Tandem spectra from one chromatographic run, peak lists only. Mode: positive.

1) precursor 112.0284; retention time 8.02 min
[(75.0425 m/z, 4), (84.0140 m/z, 13), (88.0221 m/z, 4), (89.0044 m/z, 3), (93.0213 m/z, 19), (97.0088 m/z, 4), (99.0205 m/z, 6), (100.0097 m/z, 4), (100.0366 m/z, 5), (101.0096 m/z, 3), (103.8504 m/z, 4), (106.0170 m/z, 4), (106.0321 m/z, 6), (109.0202 m/z, 9), (110.0168 m/z, 7), (112.0288 m/z, 100)]

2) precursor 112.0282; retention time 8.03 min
[(75.0430 m/z, 2), (84.0130 m/z, 8), (88.0261 m/z, 4), (90.9443 m/z, 2), (93.0068 m/z, 4), (93.0201 m/z, 23), (97.0107 m/z, 10), (98.0074 m/z, 3), (99.0195 m/z, 11), (106.0131 m/z, 3), (107.0127 m/z, 4), (108.0256 m/z, 3), (109.0192 m/z, 5), (110.0189 m/z, 3), (112.0281 m/z, 100)]

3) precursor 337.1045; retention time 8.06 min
[(93.0483 m/z, 6), (107.0802 m/z, 7), (164.0004 m/z, 12), (169.0203 m/z, 5), (170.9031 m/z, 6), (181.0783 m/z, 6), (205.0167 m/z, 8), (243.0246 m/z, 6), (245.0254 m/z, 5), (263.0139 m/z, 10), (269.9318 m/z, 7), (272.9985 m/z, 11), (277.1203 m/z, 9), (277.1736 m/z, 8), (298.8521 m/z, 5), (334.9601 m/z, 6), (335.1189 m/z, 8), (337.1046 m/z, 100)]

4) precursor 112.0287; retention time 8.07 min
[(74.9975 m/z, 3), (84.0148 m/z, 9), (85.0085 m/z, 4), (88.0042 m/z, 10), (89.0057 m/z, 3), (90.0141 m/z, 6), (93.0212 m/z, 4), (96.9875 m/z, 4), (97.0083 m/z, 9), (98.0070 m/z, 4), (99.0213 m/z, 15), (103.0238 m/z, 3), (106.0282 m/z, 9), (109.1000 m/z, 3), (110.0153 m/z, 3), (112.0280 m/z, 100)]

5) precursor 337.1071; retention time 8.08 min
[(99.9864 m/z, 8), (136.0471 m/z, 5), (139.9432 m/z, 5), (151.0112 m/z, 7), (151.1005 m/z, 6), (156.9313 m/z, 6), (159.1148 m/z, 8), (169.0223 m/z, 14), (186.0016 m/z, 8), (221.1507 m/z, 5), (244.9866 m/z, 6), (245.1269 m/z, 8), (277.1980 m/z, 6), (290.7184 m/z, 6), (298.7671 m/z, 8), (303.1123 m/z, 7), (323.0134 m/z, 6), (337.1070 m/z, 100)]

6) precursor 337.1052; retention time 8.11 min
[(131.0516 m/z, 4), (137.0572 m/z, 4), (149.0122 m/z, 16), (207.0969 m/z, 5), (226.9483 m/z, 9), (248.9399 m/z, 5), (256.9984 m/z, 7), (263.9147 m/z, 6), (279.0522 m/z, 5), (280.9970 m/z, 6), (290.1145 m/z, 7), (307.1112 m/z, 4), (314.6807 m/z, 6), (315.1558 m/z, 5), (319.2866 m/z, 5), (335.2152 m/z, 8), (335.2769 m/z, 9), (337.1078 m/z, 100)]

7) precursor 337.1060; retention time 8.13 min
[(112.9917 m/z, 6), (118.9811 m/z, 8), (138.9706 m/z, 7), (167.0225 m/z, 10), (181.0868 m/z, 9), (185.1504 m/z, 4), (191.9516 m/z, 8), (195.0216 m/z, 4), (223.1282 m/z, 4), (234.9647 m/z, 5), (252.0023 m/z, 9), (253.0266 m/z, 4), (262.9614 m/z, 6), (262.9983 m/z, 5), (268.0216 m/z, 7), (269.0718 m/z, 5), (335.2177 m/z, 7), (337.1066 m/z, 100)]

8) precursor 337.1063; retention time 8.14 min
[(83.0763 m/z, 5), (88.9537 m/z, 5), (97.0993 m/z, 6), (115.0263 m/z, 6), (124.0589 m/z, 7), (149.0079 m/z, 6), (179.0642 m/z, 5), (181.0843 m/z, 6), (199.1431 m/z, 8), (212.0795 m/z, 6), (235.0930 m/z, 13), (240.1081 m/z, 7), (244.9115 m/z, 5), (249.0128 m/z, 6), (276.8867 m/z, 5), (289.1363 m/z, 5), (335.1813 m/z, 5), (337.1068 m/z, 100)]

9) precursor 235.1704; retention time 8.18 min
[(91.0490 m/z, 37), (95.0468 m/z, 37), (131.0819 m/z, 37), (147.0252 m/z, 55), (149.0134 m/z, 100), (167.0236 m/z, 38), (186.9454 m/z, 46), (188.0071 m/z, 46), (194.9693 m/z, 35), (195.0215 m/z, 40), (211.0341 m/z, 34), (213.0173 m/z, 42), (216.0879 m/z, 37), (219.1181 m/z, 22)]

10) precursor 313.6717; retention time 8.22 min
[(81.0714 m/z, 7), (104.1048 m/z, 13), (136.9321 m/z, 9), (141.0275 m/z, 8), (149.0598 m/z, 11), (167.0443 m/z, 18), (184.0728 m/z, 14), (198.9702 m/z, 8), (207.8186 m/z, 7), (239.0468 m/z, 20), (240.0493 m/z, 14), (254.9958 m/z, 10), (267.8040 m/z, 10), (277.1521 m/z, 20), (279.1571 m/z, 9), (300.8928 m/z, 8), (311.3376 m/z, 7), (313.6741 m/z, 100)]

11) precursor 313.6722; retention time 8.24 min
[(85.0968 m/z, 5), (104.1028 m/z, 5), (130.9996 m/z, 17), (149.0540 m/z, 11), (167.0444 m/z, 6), (180.9660 m/z, 6), (184.0778 m/z, 19), (216.9817 m/z, 9), (238.0953 m/z, 5), (239.0442 m/z, 11), (267.8587 m/z, 9), (268.1470 m/z, 6), (277.1557 m/z, 14), (277.2131 m/z, 7), (286.1667 m/z, 9), (295.1801 m/z, 6), (296.0571 m/z, 6), (313.6708 m/z, 100)]

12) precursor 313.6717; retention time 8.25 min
[(75.0372 m/z, 9), (104.1048 m/z, 8), (131.0014 m/z, 15), (132.0034 m/z, 8), (148.0912 m/z, 10), (149.0571 m/z, 12), (167.0448 m/z, 9), (184.0747 m/z, 34), (220.8891 m/z, 10), (239.0448 m/z, 24), (241.0567 m/z, 9), (241.0799 m/z, 9), (267.7100 m/z, 8), (276.7964 m/z, 10), (277.1552 m/z, 25), (287.1656 m/z, 9), (294.9054 m/z, 8), (313.6717 m/z, 100)]

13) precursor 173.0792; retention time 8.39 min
[(80.9473 m/z, 6), (104.0057 m/z, 4), (115.0367 m/z, 6), (131.0011 m/z, 4), (131.9288 m/z, 5), (132.0049 m/z, 5), (133.9342 m/z, 5), (143.9935 m/z, 7), (148.0189 m/z, 4), (148.9826 m/z, 4), (149.0111 m/z, 13), (150.0127 m/z, 19), (151.9407 m/z, 9), (166.0041 m/z, 7), (167.0256 m/z, 6), (173.0789 m/z, 100)]

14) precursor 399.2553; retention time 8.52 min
[(119.0829 m/z, 25), (133.0684 m/z, 23), (135.1187 m/z, 25), (140.9803 m/z, 21), (169.0186 m/z, 28), (175.1165 m/z, 25), (184.0822 m/z, 23), (207.9078 m/z, 28), (231.0006 m/z, 28), (249.9635 m/z, 24), (267.9366 m/z, 22), (296.9863 m/z, 27), (297.0331 m/z, 39), (299.1635 m/z, 100), (314.0090 m/z, 25), (379.3228 m/z, 45), (381.3051 m/z, 24), (397.2957 m/z, 21)]

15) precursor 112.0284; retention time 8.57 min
[(75.0106 m/z, 4), (79.9969 m/z, 3), (84.0138 m/z, 7), (89.0828 m/z, 3), (90.0068 m/z, 3), (93.0203 m/z, 13), (97.0107 m/z, 8), (98.0015 m/z, 8), (98.0267 m/z, 4), (99.0209 m/z, 15), (100.0128 m/z, 7), (101.0074 m/z, 4), (103.0242 m/z, 6), (106.0124 m/z, 8), (107.0126 m/z, 8), (108.0246 m/z, 5), (109.0166 m/z, 3), (112.0277 m/z, 100)]

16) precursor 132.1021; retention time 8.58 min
[(86.0955 m/z, 100), (87.9989 m/z, 21), (99.0127 m/z, 12), (110.0115 m/z, 8), (112.0285 m/z, 30), (113.9626 m/z, 9), (121.0350 m/z, 25), (128.0231 m/z, 13), (128.1523 m/z, 6), (132.1038 m/z, 79)]

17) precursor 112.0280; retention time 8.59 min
[(84.0161 m/z, 12), (88.0022 m/z, 8), (88.0254 m/z, 4), (89.0018 m/z, 9), (93.0193 m/z, 31), (97.0105 m/z, 21), (98.0072 m/z, 15), (99.0179 m/z, 8), (100.0143 m/z, 8), (103.0243 m/z, 3), (104.9850 m/z, 3), (106.0167 m/z, 11), (107.0119 m/z, 3), (107.0320 m/z, 4), (108.8935 m/z, 3), (109.0188 m/z, 4), (110.0158 m/z, 5), (112.0288 m/z, 100)]

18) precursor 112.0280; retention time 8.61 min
[(84.0145 m/z, 5), (88.0077 m/z, 6), (88.0190 m/z, 5), (89.0074 m/z, 6), (90.0155 m/z, 18), (93.0207 m/z, 29), (97.0084 m/z, 22), (98.0071 m/z, 5), (99.0036 m/z, 10), (99.0196 m/z, 11), (100.0141 m/z, 9), (101.0115 m/z, 5), (106.0140 m/z, 22), (107.0126 m/z, 4), (107.0475 m/z, 3), (109.0186 m/z, 19), (110.0138 m/z, 3), (112.0277 m/z, 100)]

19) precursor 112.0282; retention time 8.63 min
[(78.9990 m/z, 7), (84.0162 m/z, 5), (88.0065 m/z, 11), (89.0005 m/z, 3), (93.0196 m/z, 25), (97.0097 m/z, 18), (97.0301 m/z, 5), (97.0721 m/z, 9), (97.0880 m/z, 2), (98.0080 m/z, 13), (99.0052 m/z, 4), (99.0211 m/z, 16), (100.0064 m/z, 5), (102.0271 m/z, 4), (106.0145 m/z, 17), (109.8907 m/z, 2), (110.1192 m/z, 2), (112.0284 m/z, 100)]

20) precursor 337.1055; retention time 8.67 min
[(115.0436 m/z, 11), (121.0289 m/z, 9), (137.0587 m/z, 8), (168.9719 m/z, 8), (192.9315 m/z, 11), (213.0210 m/z, 7), (228.1586 m/z, 8), (230.9848 m/z, 7), (233.9617 m/z, 7), (239.9775 m/z, 8), (248.9384 m/z, 9), (254.9906 m/z, 8), (264.0101 m/z, 10), (281.0137 m/z, 7), (286.1396 m/z, 10), (318.0407 m/z, 9), (335.1267 m/z, 7), (337.1030 m/z, 100)]

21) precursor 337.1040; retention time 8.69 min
[(149.0099 m/z, 6), (151.0110 m/z, 4), (169.0112 m/z, 8), (203.0094 m/z, 9), (208.8776 m/z, 7), (210.9968 m/z, 8), (215.0330 m/z, 5), (233.0453 m/z, 4), (240.7500 m/z, 12), (241.0180 m/z, 4), (241.2097 m/z, 6), (271.9714 m/z, 7), (283.9639 m/z, 6), (289.9790 m/z, 7), (290.0033 m/z, 6), (335.1255 m/z, 7), (335.2213 m/z, 4), (337.1088 m/z, 100)]

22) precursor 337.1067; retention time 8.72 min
[(127.0233 m/z, 8), (131.0050 m/z, 8), (156.0807 m/z, 10), (184.9885 m/z, 6), (191.0224 m/z, 9), (197.1961 m/z, 7), (200.9178 m/z, 8), (203.1510 m/z, 8), (231.8877 m/z, 9), (261.2259 m/z, 7), (263.0076 m/z, 24), (272.0506 m/z, 12), (291.1299 m/z, 10), (311.9034 m/z, 7), (312.8574 m/z, 9), (316.9794 m/z, 9), (335.1304 m/z, 9), (337.1029 m/z, 100)]

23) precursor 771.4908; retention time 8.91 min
[(133.0873 m/z, 1), (166.9814 m/z, 1), (185.0646 m/z, 2), (244.1268 m/z, 1), (247.1838 m/z, 1), (257.1329 m/z, 1), (387.1794 m/z, 2), (463.8534 m/z, 1), (478.3452 m/z, 1), (518.8662 m/z, 1), (550.5322 m/z, 1), (597.0471 m/z, 1), (679.7368 m/z, 2), (685.3714 m/z, 3), (686.3864 m/z, 2), (767.5279 m/z, 4), (768.5643 m/z, 2), (771.4872 m/z, 100)]

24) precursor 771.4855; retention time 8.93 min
[(132.9891 m/z, 1), (227.1270 m/z, 1), (242.0828 m/z, 1), (271.1581 m/z, 1), (291.2517 m/z, 1), (419.2040 m/z, 2), (435.2198 m/z, 1), (435.9843 m/z, 1), (583.9601 m/z, 1), (636.6839 m/z, 1), (645.3284 m/z, 1), (685.3693 m/z, 3), (686.3767 m/z, 2), (698.7531 m/z, 1), (740.3234 m/z, 1), (767.5343 m/z, 4), (768.5405 m/z, 4), (771.4872 m/z, 100)]

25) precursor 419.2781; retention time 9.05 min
[(89.0632 m/z, 8), (152.8882 m/z, 6), (169.0188 m/z, 8), (282.7049 m/z, 11), (289.1203 m/z, 6), (293.1329 m/z, 9), (297.1273 m/z, 7), (309.0052 m/z, 10), (325.1693 m/z, 8), (328.6661 m/z, 6), (332.1463 m/z, 7), (353.1892 m/z, 10), (356.0259 m/z, 6), (370.7188 m/z, 11), (373.1418 m/z, 10), (374.1869 m/z, 7), (376.8692 m/z, 8), (419.2765 m/z, 100)]

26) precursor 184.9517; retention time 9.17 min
[(83.9286 m/z, 9), (85.0272 m/z, 9), (108.9779 m/z, 15), (112.9131 m/z, 13), (116.9708 m/z, 22), (117.9783 m/z, 24), (131.0029 m/z, 13), (143.9565 m/z, 7), (149.0192 m/z, 13), (155.9727 m/z, 10), (161.9695 m/z, 44), (162.9753 m/z, 8), (163.9675 m/z, 11), (166.9836 m/z, 21), (176.9841 m/z, 13), (179.9574 m/z, 7), (179.9838 m/z, 15), (184.9516 m/z, 100)]

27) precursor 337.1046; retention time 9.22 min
[(100.1130 m/z, 10), (115.0376 m/z, 11), (125.0096 m/z, 12), (137.1294 m/z, 12), (172.9111 m/z, 13), (179.0795 m/z, 10), (186.9801 m/z, 10), (187.8687 m/z, 14), (220.9011 m/z, 10), (228.9761 m/z, 9), (229.9304 m/z, 10), (231.9525 m/z, 10), (254.9806 m/z, 12), (262.0008 m/z, 12), (279.3263 m/z, 14), (288.9241 m/z, 13), (312.9282 m/z, 10), (337.1051 m/z, 100)]

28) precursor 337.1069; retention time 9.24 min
[(121.0992 m/z, 8), (129.0748 m/z, 9), (139.0375 m/z, 10), (155.9771 m/z, 11), (173.1305 m/z, 11), (187.0282 m/z, 12), (188.9146 m/z, 9), (242.9440 m/z, 13), (259.1374 m/z, 11), (262.9763 m/z, 11), (280.0962 m/z, 12), (282.8982 m/z, 10), (290.9798 m/z, 14), (292.3330 m/z, 11), (312.9104 m/z, 10), (316.0265 m/z, 10), (335.3106 m/z, 9), (337.1046 m/z, 100)]

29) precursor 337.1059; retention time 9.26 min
[(134.9441 m/z, 6), (138.9095 m/z, 6), (140.8997 m/z, 8), (166.9144 m/z, 7), (198.9252 m/z, 7), (206.0440 m/z, 8), (238.8793 m/z, 6), (245.0522 m/z, 6), (246.8345 m/z, 7), (253.0560 m/z, 8), (261.9076 m/z, 5), (272.9667 m/z, 6), (278.8281 m/z, 6), (290.8492 m/z, 6), (293.9102 m/z, 5), (321.1625 m/z, 7), (326.9724 m/z, 9), (337.1076 m/z, 100)]

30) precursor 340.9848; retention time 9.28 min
[(131.0017 m/z, 12), (140.8972 m/z, 11), (145.0976 m/z, 14), (156.9154 m/z, 11), (184.9568 m/z, 12), (192.9114 m/z, 13), (218.9283 m/z, 16), (236.9375 m/z, 21), (236.9639 m/z, 15), (262.9526 m/z, 12), (266.9480 m/z, 100), (272.9589 m/z, 12), (274.9641 m/z, 14), (298.9662 m/z, 12), (301.9921 m/z, 12), (320.2600 m/z, 13), (322.9739 m/z, 16), (323.9751 m/z, 12)]

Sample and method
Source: Mus musculus
MS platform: Bruker impact HD (Q-TOF)
Material: maternal liver
Time: embryonic day 17.5
Study: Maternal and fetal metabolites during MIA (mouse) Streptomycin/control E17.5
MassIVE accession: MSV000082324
